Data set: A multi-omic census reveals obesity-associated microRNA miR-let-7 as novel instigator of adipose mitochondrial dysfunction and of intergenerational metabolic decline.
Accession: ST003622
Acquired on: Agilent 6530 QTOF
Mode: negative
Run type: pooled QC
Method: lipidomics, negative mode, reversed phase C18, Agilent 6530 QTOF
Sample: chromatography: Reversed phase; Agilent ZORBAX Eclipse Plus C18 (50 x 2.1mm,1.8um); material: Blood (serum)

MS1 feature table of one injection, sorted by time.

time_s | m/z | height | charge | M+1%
161 | 397.226 | 2.2e3 | - | -
161 | 113.071 | 3.0e3 | - | -
161 | 209.004 | 1.3e3 | - | -
161 | 101.934 | 1.2e3 | - | -
161 | 234.978 | 1.1e3 | - | -
162 | 671.267 | 2.6e3 | 1 | 41
162 | 239.125 | 1.1e3 | - | -
162 | 441.251 | 1.5e3 | - | -
162 | 325.188 | 1.2e3 | - | -
163 | 381.232 | 1.4e3 | - | -
163 | 195.085 | 1.4e3 | - | -
163 | 734.500 | 2.4e3 | 1 | 67
163 | 217.121 | 1.8e3 | - | -
163 | 373.015 | 1.3e3 | - | -
163 | 403.120 | 1.2e3 | - | -
164 | 159.976 | 2.5e3 | - | -
164 | 422.143 | 1.6e3 | - | -
165 | 291.198 | 2.3e3 | - | -
165 | 778.526 | 2.3e3 | 1 | 53
165 | 155.000 | 1.8e3 | - | -
165 | 325.183 | 1.6e3 | - | -
165 | 497.287 | 1.4e3 | - | -
165 | 668.414 | 1.3e3 | - | -
166 | 239.086 | 1.5e3 | - | -
166 | 523.361 | 1.5e3 | - | -
166 | 765.233 | 1.5e3 | - | -
166 | 771.252 | 1.3e3 | - | -
166 | 915.531 | 1.2e3 | 1 | 83
166 | 347.218 | 3.0e3 | - | -
167 | 683.230 | 3.2e3 | 1 | 34
167 | 459.214 | 2.6e3 | - | -
167 | 1200.236 | 2.1e3 | 1 | 45
167 | 883.675 | 2.0e3 | 1 | 82
167 | 429.225 | 1.8e3 | - | -
167 | 340.123 | 1.5e3 | - | -
167 | 679.432 | 1.1e3 | - | -
167 | 985.454 | 1.1e3 | - | -
167 | 497.213 | 2.8e3 | - | -
167 | 439.238 | 2.6e3 | - | -
167 | 689.247 | 2.4e3 | 1 | 31
167 | 965.677 | 2.3e3 | 1 | 66
167 | 421.250 | 2.3e3 | - | -
167 | 657.438 | 2.1e3 | 1 | 40
167 | 620.366 | 2.1e3 | - | -
167 | 375.209 | 1.9e3 | - | -
167 | 740.444 | 1.7e3 | - | -
167 | 1047.682 | 1.5e3 | 1 | 60
167 | 511.224 | 1.4e3 | - | -
167 | 900.524 | 1.3e3 | 1 | 60
167 | 848.533 | 1.3e3 | 1 | 65
167 | 579.217 | 1.2e3 | - | -
167 | 1041.669 | 1.1e3 | 1 | 67
168 | 463.207 | 3.2e3 | - | -
168 | 793.459 | 3.2e3 | 1 | 74
168 | 821.481 | 2.1e3 | 1 | 61
168 | 1038.739 | 2.1e3 | 1 | 73
168 | 903.455 | 2.0e3 | 1 | 53
168 | 362.394 | 1.8e3 | - | -
168 | 909.468 | 1.7e3 | - | -
168 | 503.254 | 1.7e3 | - | -
168 | 621.363 | 1.6e3 | - | -
168 | 541.217 | 1.3e3 | - | -
168 | 313.081 | 1.2e3 | - | -
168 | 573.242 | 3.3e3 | 1 | 37
168 | 677.451 | 2.8e3 | 1 | 61
168 | 412.212 | 2.1e3 | 1 | 38
168 | 433.329 | 1.6e3 | - | -
168 | 692.412 | 1.6e3 | - | -
168 | 931.674 | 1.5e3 | 1 | 70
168 | 907.673 | 1.4e3 | 1 | 56
168 | 759.456 | 1.3e3 | - | -
168 | 875.468 | 1.2e3 | 1 | 69
168 | 787.451 | 1.2e3 | 1 | 52
168 | 655.240 | 1.2e3 | - | -
168 | 545.209 | 1.2e3 | - | -
169 | 769.459 | 3.1e3 | 1 | 46
169 | 492.240 | 2.9e3 | 1 | 23
169 | 415.299 | 2.2e3 | - | -
169 | 735.465 | 1.9e3 | - | -
169 | 851.463 | 1.5e3 | - | -
169 | 763.447 | 1.4e3 | - | -
169 | 823.498 | 1.2e3 | 1 | 55
169 | 495.366 | 2.8e3 | - | -
169 | 729.456 | 1.9e3 | - | -
169 | 668.403 | 1.6e3 | - | -
169 | 689.437 | 1.6e3 | - | -
169 | 306.029 | 1.4e3 | - | -
169 | 469.261 | 1.4e3 | - | -
169 | 851.472 | 1.2e3 | - | -
169 | 521.225 | 1.2e3 | - | -
170 | 319.230 | 1.4e3 | - | -
170 | 543.222 | 1.4e3 | - | -
170 | 644.365 | 1.2e3 | - | -
170 | 582.377 | 1.1e3 | - | -
170 | 388.213 | 2.1e3 | 1 | 39
170 | 461.221 | 1.9e3 | - | -
170 | 401.211 | 1.6e3 | - | -
170 | 339.201 | 1.5e3 | - | -
170 | 821.497 | 1.2e3 | - | -
170 | 371.220 | 1.2e3 | - | -
170 | 707.226 | 1.1e3 | - | -
171 | 376.100 | 1.6e3 | - | -
171 | 631.244 | 1.6e3 | - | -
171 | 311.170 | 1.1e3 | - | -
171 | 430.155 | 1.1e3 | - | -
172 | 415.305 | 1.7e3 | - | -
172 | 223.141 | 1.3e3 | - | -
172 | 421.156 | 3.1e3 | - | -
172 | 445.323 | 1.7e3 | - | -
172 | 216.933 | 1.1e3 | - | -
172 | 280.976 | 1.1e3 | - | -
173 | 431.232 | 1.7e3 | - | -
173 | 844.536 | 1.2e3 | - | -
173 | 479.373 | 3.3e3 | - | -
173 | 493.335 | 2.5e3 | - | -
173 | 480.376 | 1.8e3 | - | -
173 | 515.349 | 1.1e3 | - | -
173 | 378.098 | 1.1e3 | - | -
174 | 423.146 | 1.5e3 | - | -
174 | 437.218 | 1.4e3 | - | -
174 | 130.944 | 1.4e3 | - | -
174 | 475.210 | 1.3e3 | - | -
174 | 779.494 | 1.3e3 | 1 | 55
174 | 277.187 | 1.7e3 | - | -
174 | 636.423 | 1.6e3 | 1 | 49
174 | 158.937 | 1.3e3 | - | -
175 | 219.005 | 1.3e3 | - | -
175 | 113.072 | 2.8e3 | - | -
175 | 91.022 | 1.8e3 | - | -
175 | 297.060 | 1.5e3 | - | -
176 | 165.040 | 2.5e3 | - | -
176 | 225.060 | 2.1e3 | - | -
176 | 645.130 | 1.9e3 | 1 | 48
176 | 225.003 | 1.8e3 | - | -
176 | 627.016 | 2.1e3 | - | -
176 | 138.020 | 1.4e3 | - | -
176 | 216.935 | 1.2e3 | - | -
177 | 508.354 | 1.6e3 | - | -
177 | 233.027 | 1.5e3 | - | -
177 | 121.031 | 1.5e3 | - | -
177 | 352.211 | 1.2e3 | - | -
177 | 633.034 | 1.1e3 | - | -
177 | 551.030 | 2.0e3 | - | -
177 | 101.001 | 2.0e3 | - | -
178 | 490.281 | 2.0e3 | - | -
178 | 217.120 | 1.7e3 | - | -
178 | 294.180 | 1.2e3 | - | -
178 | 709.018 | 1.1e3 | - | -
179 | 624.392 | 1.2e3 | - | -
179 | 305.220 | 2.0e3 | - | -
179 | 277.184 | 1.8e3 | - | -
179 | 155.004 | 1.3e3 | - | -
179 | 688.424 | 1.2e3 | - | -
180 | 685.434 | 2.0e3 | 1 | 39
180 | 823.237 | 1.4e3 | - | -
180 | 557.450 | 1.4e3 | 1 | 42
180 | 735.217 | 1.2e3 | - | -
180 | 583.362 | 1.7e3 | - | -
180 | 441.254 | 1.5e3 | - | -
180 | 473.274 | 1.5e3 | - | -
180 | 171.097 | 1.3e3 | - | -
181 | 276.992 | 3.0e3 | - | -
181 | 401.135 | 1.7e3 | - | -
181 | 735.465 | 1.7e3 | - | -
181 | 352.218 | 1.6e3 | - | -
181 | 660.233 | 1.5e3 | - | -
181 | 943.471 | 1.5e3 | - | -
181 | 803.513 | 1.5e3 | - | -
181 | 473.209 | 3.2e3 | - | -
181 | 313.191 | 3.2e3 | 1 | 23
181 | 116.972 | 3.2e3 | - | -
181 | 341.110 | 2.8e3 | - | -
181 | 376.101 | 2.6e3 | - | -
181 | 449.248 | 2.6e3 | 1 | 33
181 | 741.234 | 2.1e3 | 1 | 41
181 | 225.005 | 2.0e3 | - | -
181 | 578.230 | 1.9e3 | - | -
181 | 493.253 | 1.8e3 | - | -
181 | 253.030 | 1.8e3 | - | -
181 | 487.226 | 1.7e3 | - | -
181 | 689.468 | 1.6e3 | - | -
181 | 607.464 | 1.6e3 | 1 | 43
181 | 477.198 | 1.6e3 | - | -
181 | 375.183 | 1.5e3 | - | -
181 | 713.437 | 1.5e3 | 1 | 72
181 | 639.453 | 1.4e3 | - | -
181 | 571.211 | 1.3e3 | - | -
181 | 403.125 | 1.2e3 | - | -
181 | 653.211 | 1.2e3 | - | -
181 | 341.262 | 1.2e3 | - | -
181 | 599.223 | 1.1e3 | - | -
181 | 1139.687 | 1.1e3 | - | -
182 | 351.223 | 3.0e3 | - | -
182 | 1176.236 | 3.0e3 | 1 | 42
182 | 397.245 | 2.9e3 | - | -
182 | 975.678 | 2.7e3 | 1 | 60
182 | 596.365 | 2.6e3 | - | -
182 | 937.454 | 2.5e3 | 1 | 39
182 | 517.218 | 2.5e3 | - | -
182 | 1051.669 | 2.4e3 | 1 | 72
